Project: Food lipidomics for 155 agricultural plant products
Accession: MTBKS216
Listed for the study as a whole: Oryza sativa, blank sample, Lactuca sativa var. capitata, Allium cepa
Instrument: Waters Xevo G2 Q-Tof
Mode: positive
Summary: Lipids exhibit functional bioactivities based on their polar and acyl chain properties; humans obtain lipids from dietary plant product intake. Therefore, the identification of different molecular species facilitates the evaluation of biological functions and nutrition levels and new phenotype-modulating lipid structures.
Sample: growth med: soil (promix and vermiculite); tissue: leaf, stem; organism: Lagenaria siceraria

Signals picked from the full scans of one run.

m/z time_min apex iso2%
782.5637 11.12 3.7e2 -
207.1638 11.13 3.1e2 -
190.9594 11.13 7.3e2 -
409.3907 11.13 3.8e2 -
301.2219 11.14 4.1e2 -
691.5231 11.14 3.3e2 -
149.0239 11.15 1.4e3 -
183.1481 11.15 9.8e2 -
893.5507 11.15 6.3e2 -
710.4768 11.15 5.3e2 -
137.1056 11.15 5.2e2 -
1035.9617 11.16 5.6e2 -
915.8769 11.16 5.0e2 -
915.9131 11.16 4.7e2 -
155.1185 11.16 8.0e2 -
712.4914 11.16 6.1e2 -
199.1714 11.16 7.0e2 -
871.5655 11.16 6.8e2 -
688.4999 11.17 8.6e2 -
129.1010 11.17 4.8e2 -
1037.9731 11.17 4.4e2 -
537.4363 11.17 3.8e2 -
450.3519 11.17 4.5e2 -
156.1383 11.17 4.2e2 -
207.1606 11.17 4.0e2 -
171.1467 11.18 5.0e2 -
251.1835 11.18 3.4e2 -
1036.9692 11.18 1.2e3 -
1037.9875 11.18 5.1e2 -
1085.8021 11.18 4.2e2 -
940.9357 11.19 4.2e2 -
691.5063 11.19 3.9e2 -
253.1723 11.19 3.9e2 -
1022.9720 11.19 3.7e2 -
128.1070 11.19 1.0e3 -
714.5085 11.19 5.0e2 -
1083.7999 11.19 3.2e2 -
139.1250 11.19 5.2e2 -
151.1229 11.19 4.9e2 -
996.9407 11.20 9.0e2 -
689.4882 11.20 5.1e2 -
1084.7909 11.20 4.4e2 -
301.2180 11.21 5.9e2 -
690.5099 11.21 5.5e2 -
758.5719 11.21 3.9e2 -
693.4469 11.21 4.7e2 -
894.5612 11.21 4.0e2 -
893.5187 11.22 4.6e2 -
713.5020 11.22 3.7e2 -
871.5875 11.22 7.2e2 -
155.1123 11.23 8.1e2 -
536.4326 11.23 3.7e2 -
450.3532 11.23 3.2e2 -
219.1735 11.23 3.2e2 -
427.3762 11.23 9.3e2 -
409.3841 11.23 4.5e2 -
114.0921 11.24 1.1e3 -
183.1489 11.24 1.1e3 -
941.8967 11.24 8.9e2 -
1036.9687 11.24 4.5e2 -
695.4656 11.24 4.4e2 -
147.9319 11.25 1.1e3 -
693.4576 11.25 4.5e2 -
155.1214 11.25 7.2e2 -
712.4915 11.25 5.4e2 -
756.5409 11.25 3.4e2 -
537.4439 11.25 3.4e2 -
872.5814 11.26 6.0e2 -
125.1106 11.26 5.1e2 -
693.4260 11.26 5.0e2 -
982.9309 11.26 9.8e2 -
710.5009 11.26 3.8e2 -
137.1092 11.26 3.5e2 -
190.9607 11.27 8.0e2 -
392.2842 11.27 6.4e2 -
981.9370 11.27 3.9e2 -
996.9591 11.27 5.3e2 -
207.1608 11.27 4.0e2 -
893.5383 11.27 4.8e2 -
690.4932 11.27 4.5e2 -
129.1033 11.28 5.9e2 -
427.3899 11.28 3.8e2 -
872.5912 11.28 3.8e2 -
279.1594 11.28 3.7e2 -
982.9422 11.29 1.1e3 -
149.9270 11.29 1.4e3 -
688.4964 11.29 8.3e2 -
188.9578 11.29 7.8e2 -
155.1167 11.29 4.5e2 -
158.1583 11.29 4.0e2 -
392.2911 11.30 4.3e2 -
710.4777 11.30 3.6e2 -
1046.9763 11.31 7.8e2 -
894.5489 11.31 4.9e2 -
690.5064 11.31 6.9e2 -
1088.9797 11.31 6.5e2 -
873.5789 11.31 4.5e2 -
758.5695 11.31 3.2e2 -
279.1678 11.31 4.1e2 -
427.3696 11.31 3.5e2 -
149.9313 11.32 1.4e3 -
428.3810 11.32 5.2e2 -
714.4973 11.32 4.0e2 -
183.1502 11.33 8.9e2 -
1046.9343 11.33 5.4e2 -
142.1221 11.33 4.6e2 -
338.3455 11.33 3.4e2 -
1047.9809 11.33 5.3e2 -
710.4617 11.33 4.6e2 -
712.4987 11.33 3.7e2 -
450.3613 11.33 3.5e2 -
940.8860 11.34 4.4e2 -
1089.0148 11.34 3.4e2 -
1245.0441 11.34 3.3e2 -
688.4895 11.34 1.1e3 -
183.1404 11.34 6.8e2 -
392.2856 11.34 5.3e2 -
895.5441 11.34 3.2e2 -
436.3379 11.35 5.5e2 -
151.1186 11.35 3.5e2 -
893.5286 11.36 7.5e2 -
1246.0762 11.36 3.6e2 -
118.0859 11.36 3.3e2 -
1244.0685 11.37 4.0e2 -
199.1636 11.37 3.9e2 -
691.4985 11.37 5.3e2 -
690.5190 11.37 5.3e2 -
1245.0580 11.38 6.0e2 -
427.3785 11.38 5.4e2 -
536.4410 11.38 5.1e2 -
279.1567 11.38 4.5e2 -
171.1325 11.39 3.5e2 -
409.3820 11.39 3.4e2 -
450.3630 11.40 4.6e2 -
112.1125 11.40 3.7e2 -
758.5553 11.40 3.4e2 -
872.6110 11.40 3.4e2 -
156.1420 11.40 7.6e2 -
158.1549 11.40 4.5e2 -
893.5528 11.41 7.0e2 -
1244.0725 11.41 3.5e2 -
301.2189 11.42 4.2e2 -
872.5218 11.43 4.8e2 -
155.1193 11.43 6.7e2 -
690.4982 11.43 6.3e2 -
756.5664 11.43 4.4e2 -
871.5777 11.43 9.5e2 -
142.1240 11.43 6.1e2 -
693.4315 11.43 3.5e2 -
796.7507 11.43 3.2e2 -
207.1590 11.44 4.7e2 -
139.1236 11.44 8.2e2 -
151.1179 11.44 5.1e2 -
1245.0915 11.44 3.9e2 -
279.1623 11.44 3.7e2 -
392.2899 11.45 5.4e2 -
147.9338 11.46 1.0e3 -
190.9574 11.46 7.9e2 -
187.1281 11.46 5.0e2 -
217.1079 11.46 3.6e2 -
427.3690 11.46 3.5e2 -
338.3404 11.46 3.5e2 -
871.5682 11.46 6.4e2 -
689.5109 11.46 5.0e2 -
285.2122 11.46 3.9e2 -
713.4988 11.46 3.5e2 -
536.4308 11.47 6.3e2 -
695.4634 11.47 4.7e2 -
156.1416 11.47 4.0e2 -
688.4933 11.47 9.1e2 -
871.5828 11.47 8.3e2 -
690.5072 11.47 7.7e2 -
1195.1518 11.47 4.9e2 -
712.5183 11.48 4.7e2 -
714.5187 11.48 3.2e2 -
714.5097 11.48 4.1e2 -
156.1383 11.48 3.7e2 -
167.0344 11.48 3.3e2 -
1195.1285 11.49 4.9e2 -
894.5479 11.49 4.3e2 -
113.0665 11.49 3.2e2 -
139.1224 11.50 5.7e2 -
409.3850 11.50 3.5e2 -
149.0224 11.50 8.8e2 -
1196.1419 11.50 3.9e2 -
690.5117 11.51 8.9e2 -
688.4935 11.51 6.9e2 -
155.1188 11.51 6.9e2 -
199.1699 11.51 4.0e2 -
147.9259 11.52 7.4e2 -
712.4982 11.52 6.1e2 -
129.0996 11.52 5.4e2 -
170.1537 11.52 5.1e2 -
894.5668 11.52 3.7e2 -
158.1531 11.52 3.4e2 -
893.5441 11.53 5.7e2 -
188.9579 11.53 8.5e2 -
932.9141 11.53 3.3e2 -
149.0256 11.54 8.0e2 -
894.5476 11.54 3.7e2 -
301.2186 11.54 3.6e2 -
756.5796 11.54 3.2e2 -
450.3604 11.55 3.4e2 -
147.9310 11.55 1.2e3 -
170.1303 11.56 1.5e3 -
207.1569 11.56 5.1e2 -
125.1112 11.56 4.4e2 -
712.4895 11.56 5.9e2 -
151.1219 11.56 5.7e2 -
954.9295 11.56 3.6e2 -
114.0873 11.56 3.3e2 -
128.1106 11.57 6.6e2 -
758.5627 11.58 3.4e2 -
536.4326 11.58 3.2e2 -
932.9210 11.58 3.8e2 -
392.2821 11.58 5.7e2 -
710.4777 11.59 3.3e2 -
895.5416 11.59 3.1e2 -
338.3528 11.59 3.8e2 -
118.0868 11.59 3.4e2 -
183.1474 11.60 7.0e2 -
427.3914 11.60 3.3e2 -
689.4923 11.61 4.5e2 -
871.5741 11.61 9.7e2 -
199.1690 11.61 4.7e2 -
142.1176 11.61 3.3e2 -
697.4777 11.62 4.3e2 -
151.1255 11.62 5.0e2 -
241.2036 11.62 3.7e2 -
129.1029 11.63 6.6e2 -
872.5760 11.63 5.8e2 -
690.5154 11.63 5.1e2 -
427.3767 11.63 6.2e2 -
688.4890 11.64 1.3e3 -
714.5165 11.64 6.2e2 -
151.1161 11.64 5.9e2 -
693.4625 11.64 3.5e2 -
113.0723 11.64 3.1e2 -
129.0982 11.64 6.3e2 -
893.5372 11.65 5.1e2 -
279.1618 11.65 4.6e2 -
450.3603 11.65 6.3e2 -
156.1348 11.65 3.8e2 -
128.1073 11.65 1.1e3 -
392.2878 11.66 8.5e2 -
171.1475 11.66 5.0e2 -
167.0367 11.66 3.7e2 -
693.4174 11.66 3.3e2 -
114.0905 11.66 8.0e2 -
893.5252 11.66 5.0e2 -
139.1182 11.66 3.2e2 -
688.4953 11.68 9.8e2 -
338.3357 11.68 3.2e2 -
198.1610 11.68 3.1e2 -
114.0939 11.68 7.0e2 -
170.1547 11.68 3.9e2 -
158.1530 11.68 3.2e2 -
871.5864 11.68 5.7e2 -
129.1009 11.68 3.5e2 -
188.9528 11.69 6.5e2 -
156.1380 11.69 3.4e2 -
871.5517 11.70 6.8e2 -
690.5125 11.71 5.6e2 -
199.1670 11.71 4.8e2 -
207.1604 11.71 4.4e2 -
171.1529 11.71 4.2e2 -
536.4454 11.71 3.8e2 -
758.5752 11.71 3.3e2 -
102.0914 11.71 3.2e2 -
139.1256 11.71 6.1e2 -
450.3495 11.71 3.6e2 -
183.1505 11.72 7.1e2 -
712.4890 11.72 3.6e2 -
151.1273 11.72 3.1e2 -
871.5974 11.72 5.4e2 -
199.1721 11.72 4.5e2 -
137.1069 11.72 4.3e2 -
873.5840 11.72 4.1e2 -
151.1185 11.72 3.6e2 -
156.1418 11.72 3.4e2 -
693.4478 11.73 4.4e2 -
691.4967 11.73 3.5e2 -
301.2094 11.73 4.1e2 -
139.1226 11.74 8.2e2 -
695.4542 11.74 4.8e2 -
710.4689 11.74 3.7e2 -
712.5038 11.74 3.6e2 -
427.3849 11.74 3.3e2 -
536.4345 11.75 5.4e2 -
129.1039 11.75 3.5e2 -
151.1232 11.75 5.4e2 -
893.5508 11.75 4.7e2 -
125.1073 11.76 7.5e2 -
301.2161 11.76 6.0e2 -
1064.0019 11.76 4.1e2 -
183.1512 11.77 6.3e2 -
392.2898 11.77 5.0e2 -
712.4857 11.77 4.6e2 -
142.1215 11.77 4.6e2 -
1025.9526 11.77 4.1e2 -
338.3426 11.77 3.9e2 -
190.9630 11.78 6.6e2 -
279.1601 11.78 3.3e2 -
714.5019 11.78 5.1e2 -
690.4985 11.79 6.3e2 -
149.9219 11.79 5.3e2 -
1065.9940 11.79 6.9e2 -
871.5618 11.80 8.4e2 -
894.5342 11.80 7.2e2 -
392.2690 11.80 4.1e2 -
1064.9959 11.81 7.3e2 -
139.1231 11.81 4.3e2 -
716.5193 11.81 3.7e2 -
171.1476 11.81 5.5e2 -
427.3741 11.82 5.1e2 -
688.4841 11.82 9.5e2 -
190.9580 11.83 7.2e2 -
158.1535 11.83 3.6e2 -
758.5616 11.83 3.1e2 -
155.1176 11.83 6.2e2 -
1024.9841 11.83 5.5e2 -
712.4560 11.83 3.3e2 -
129.1068 11.84 5.0e2 -
872.5697 11.84 5.0e2 -
275.1659 11.84 3.5e2 -
392.2812 11.84 3.2e2 -
279.1575 11.84 8.1e2 -
139.1257 11.84 4.5e2 -
158.1571 11.84 3.2e2 -
149.0198 11.85 7.3e2 -
714.4979 11.85 4.8e2 -
1063.9731 11.85 3.9e2 -
710.4788 11.85 5.2e2 -
301.2175 11.86 6.2e2 -
112.1108 11.86 3.4e2 -
195.1167 11.86 3.4e2 -
190.9546 11.87 3.7e2 -
155.1231 11.88 5.3e2 -
427.3833 11.88 4.1e2 -
695.4664 11.88 7.6e2 -
872.5804 11.88 5.3e2 -
190.9617 11.89 6.8e2 -
893.5398 11.89 5.9e2 -
712.4954 11.89 4.1e2 -
301.2175 11.89 4.1e2 -
118.0883 11.89 3.7e2 -
171.1503 11.90 8.3e2 -
147.9321 11.90 9.6e2 -
392.2848 11.90 7.0e2 -
125.1031 11.91 8.3e2 -
1023.9620 11.91 5.6e2 -
188.9582 11.91 8.5e2 -
427.3705 11.91 5.7e2 -
714.4832 11.91 4.4e2 -
690.5102 11.92 5.9e2 -
183.1489 11.92 1.0e3 -
871.5766 11.92 9.7e2 -
969.9287 11.92 4.3e2 -
690.4984 11.93 7.3e2 -
536.4394 11.93 6.9e2 -
137.1073 11.93 3.5e2 -
112.1156 11.93 3.2e2 -
714.5130 11.93 7.1e2 -
128.1104 11.94 1.1e3 -
894.5420 11.94 5.4e2 -
710.4718 11.94 3.9e2 -
691.5100 11.94 3.8e2 -
121.1219 11.95 4.8e2 -
171.1466 11.95 4.4e2 -
872.5744 11.95 3.4e2 -
695.4665 11.95 3.1e2 -
156.1382 11.95 5.7e2 -
894.5063 11.95 4.0e2 -
207.1500 11.95 3.5e2 -
409.3813 11.96 5.4e2 -
217.1037 11.96 3.9e2 -
450.3593 11.96 3.5e2 -
712.4839 11.97 5.6e2 -
142.1232 11.98 5.6e2 -
688.4842 11.98 7.5e2 -
537.4360 11.98 3.6e2 -
149.0241 11.99 1.2e3 -
693.4457 11.99 3.9e2 -
450.3499 12.00 4.4e2 -
147.9301 12.00 9.2e2 -
392.2807 12.00 4.5e2 -
151.1131 12.01 3.2e2 -
129.1043 12.02 9.6e2 -
712.4849 12.02 4.8e2 -
167.0345 12.02 4.2e2 -
710.4729 12.02 3.7e2 -
409.3690 12.02 5.8e2 -
167.0301 12.02 3.3e2 -
156.1385 12.02 3.1e2 -
151.1225 12.03 8.3e2 -
190.9587 12.04 6.8e2 -
207.1596 12.04 4.1e2 -
893.5261 12.05 5.5e2 -
450.3563 12.05 4.2e2 -
714.5100 12.05 4.1e2 -
